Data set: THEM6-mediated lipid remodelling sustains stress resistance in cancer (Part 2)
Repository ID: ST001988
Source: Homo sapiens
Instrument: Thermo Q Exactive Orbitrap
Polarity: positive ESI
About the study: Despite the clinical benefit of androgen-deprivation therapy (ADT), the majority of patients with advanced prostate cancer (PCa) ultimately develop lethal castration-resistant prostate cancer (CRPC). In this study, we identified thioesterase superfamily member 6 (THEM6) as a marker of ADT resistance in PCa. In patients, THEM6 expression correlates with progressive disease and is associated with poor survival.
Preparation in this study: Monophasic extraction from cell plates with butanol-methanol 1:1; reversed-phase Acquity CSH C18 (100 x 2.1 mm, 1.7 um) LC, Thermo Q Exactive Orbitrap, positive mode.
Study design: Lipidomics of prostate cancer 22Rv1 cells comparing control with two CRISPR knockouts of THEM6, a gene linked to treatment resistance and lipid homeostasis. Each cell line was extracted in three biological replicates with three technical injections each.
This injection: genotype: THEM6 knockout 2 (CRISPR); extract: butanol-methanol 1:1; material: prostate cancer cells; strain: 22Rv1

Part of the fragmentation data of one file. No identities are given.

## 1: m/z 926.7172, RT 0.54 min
(1163.7333,79)
(1293.4510,96)
(1666.0394,89)
(2142.3657,97)
(2445.1665,100)

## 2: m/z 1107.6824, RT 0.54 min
(418.6509,65)
(459.2860,74)
(533.7264,68)
(1037.4559,100)

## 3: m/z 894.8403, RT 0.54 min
(590.3757,100)
(680.6688,90)

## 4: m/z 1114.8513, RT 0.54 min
(441.2755,66)
(448.7889,62)
(574.8786,68)
(590.0456,73)
(849.4864,93)
(877.5549,91)
(951.5118,100)

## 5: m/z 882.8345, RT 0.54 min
(453.0479,87)
(468.7957,100)
(486.1937,96)

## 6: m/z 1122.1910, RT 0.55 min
(411.3143,85)
(588.3667,85)
(902.9669,100)

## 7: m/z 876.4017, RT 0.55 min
(588.7612,77)
(671.9094,91)
(828.5100,100)

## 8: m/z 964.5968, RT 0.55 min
(688.8011,85)
(757.2131,82)
(783.9758,97)
(786.7086,84)
(793.3007,89)
(811.4524,89)
(841.5605,83)
(850.8903,81)
(856.0159,89)
(891.8244,100)
(911.6675,90)
(948.0347,86)

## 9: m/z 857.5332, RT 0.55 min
(416.3463,74)
(535.9990,95)
(536.8054,93)
(576.9527,100)

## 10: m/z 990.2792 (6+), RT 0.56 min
(413.5173,61)
(429.5344,57)
(584.0395,78)
(658.9493,89)
(1080.6609,79)
(1390.3511,78)
(1745.5225,86)
(2157.2410,99)
(3114.4160,98)
(3518.7185,100)

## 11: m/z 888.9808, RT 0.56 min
(404.4201,89)
(601.5605,81)
(733.2264,100)

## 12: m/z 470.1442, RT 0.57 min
(52.7174,45)
(55.4624,44)
(62.7679,46)
(89.3516,54)
(90.6102,53)
(91.3746,100)
(106.4641,49)
(114.4380,56)
(115.2404,51)
(117.2538,51)

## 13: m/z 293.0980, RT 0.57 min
(177.0249,100)
(210.0094,11)
(223.8888,13)
(285.2213,13)

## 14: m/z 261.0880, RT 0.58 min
(80.9481,6)
(82.9449,17)
(88.9033,1)
(104.1071,5)
(104.9925,5)
(105.1105,7)
(140.9039,4)
(142.9010,2)
(157.1346,1)
(200.8598,1)
(202.0075,1)
(220.0199,10)
(229.0684,2)
(261.0880,100)

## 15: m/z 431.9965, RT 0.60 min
(90.9767,5)
(158.9642,6)
(159.9676,3)
(160.0344,4)
(169.9860,11)
(226.9516,7)
(227.9552,7)
(237.9732,4)
(374.0369,100)

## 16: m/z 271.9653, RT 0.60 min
(135.9773,5)
(136.0066,4)
(214.0064,100)
(271.9649,19)

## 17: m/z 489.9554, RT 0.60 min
(80.9481,7)
(90.9768,14)
(149.9931,22)
(150.0134,31)
(158.9643,20)
(159.9677,6)
(160.0348,28)
(169.9857,23)
(216.9223,36)
(218.9201,14)
(226.9521,45)
(227.9563,26)
(285.9899,20)
(374.0369,100)

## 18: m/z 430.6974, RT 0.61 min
(90.9767,39)
(158.9642,63)
(226.9516,100)

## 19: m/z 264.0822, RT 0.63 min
(112.8959,6)
(134.0189,23)
(146.9822,6)
(164.9301,4)
(168.9639,11)
(190.0091,3)
(196.8787,1)
(206.0553,33)
(216.0600,7)
(228.0374,14)
(246.0713,24)
(264.0819,100)

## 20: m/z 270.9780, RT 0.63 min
(135.0029,100)
(186.9121,7)
(202.8860,65)
(220.8965,18)

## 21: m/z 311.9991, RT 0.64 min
(164.9301,9)
(168.9638,15)
(176.0092,6)
(176.0289,5)
(176.0429,11)
(176.0658,37)
(184.9378,82)
(228.0372,32)
(244.0111,100)
(252.9250,5)
(311.9987,4)

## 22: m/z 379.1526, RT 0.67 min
(76.0834,5)
(96.0759,5)
(100.0793,5)
(106.9507,12)
(126.0601,6)
(194.8556,6)
(379.1518,100)

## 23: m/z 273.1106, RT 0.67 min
(117.8657,86)
(156.0422,100)
(196.1562,77)
(205.0204,86)

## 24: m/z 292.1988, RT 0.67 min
(118.0863,100)
(175.1190,54)

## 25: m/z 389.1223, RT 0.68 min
(104.1071,50)
(146.9817,11)
(206.0554,100)
(389.1200,7)

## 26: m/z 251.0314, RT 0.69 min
(59.0494,8)
(91.1046,2)
(98.9840,10)
(114.8934,2)
(118.9408,2)
(135.0038,2)
(190.9986,3)
(209.0091,12)
(251.0306,100)

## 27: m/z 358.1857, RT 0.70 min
(175.1190,9)
(184.0734,100)

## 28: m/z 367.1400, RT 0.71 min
(104.1071,55)
(184.0734,100)
(367.1392,10)

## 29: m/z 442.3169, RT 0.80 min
(61.9411,18)
(66.0216,20)
(87.9206,22)
(101.0251,22)
(173.0368,18)
(179.1957,21)
(267.1227,100)
(285.1337,98)
(315.2263,24)
(341.1967,23)

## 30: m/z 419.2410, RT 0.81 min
(76.0339,1)
(106.1396,1)
(236.8957,1)
(419.2404,100)
